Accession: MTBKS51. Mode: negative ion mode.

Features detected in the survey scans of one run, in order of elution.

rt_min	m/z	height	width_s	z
1.61	515.930	8.1e0	3	-
1.62	152.899	3.4e1	17	-
1.62	636.888	2.5e1	7	-
1.62	773.008	1.9e1	5	-
1.62	469.997	1.7e1	3	-
1.62	167.885	1.5e1	6	-
1.62	837.936	1.4e1	3	-
1.62	153.985	6.1e0	4	-
1.62	456.948	4.7e1	8	-
1.62	402.052	2.1e1	5	-
1.62	621.019	8.1e0	4	-
1.63	247.845	3.7e1	4	-
1.63	1224.054	2.0e1	5	-
1.63	637.925	1.6e1	6	-
1.63	387.509	1.3e1	5	-
1.63	422.048	9.1e0	4	-
1.63	520.910	8.1e0	3	-
1.65	771.033	5.6e1	4	-
1.65	825.990	1.8e1	4	-
1.65	410.952	1.7e1	8	-
1.65	343.909	1.7e1	5	-
1.65	506.931	1.1e1	3	-
1.66	690.010	1.6e1	3	-
1.66	330.984	9.1e0	7	-
1.67	362.025	4.3e1	4	-
1.67	757.028	4.2e1	5	-
1.67	135.971	3.9e1	4	-
1.67	116.930	1.6e1	6	-
1.67	788.024	5.2e1	12	-
1.67	757.015	4.4e1	9	-
1.67	739.041	2.7e1	7	-
1.67	508.910	2.6e1	8	-
1.67	469.988	2.5e1	6	-
1.67	386.017	1.9e1	7	-
1.67	428.939	1.8e1	3	-
1.67	689.808	6.1e0	3	-
1.68	1160.043	5.9e1	5	-
1.68	526.959	4.5e1	3	-
1.68	749.077	2.3e1	5	-
1.68	797.993	1.8e1	8	-
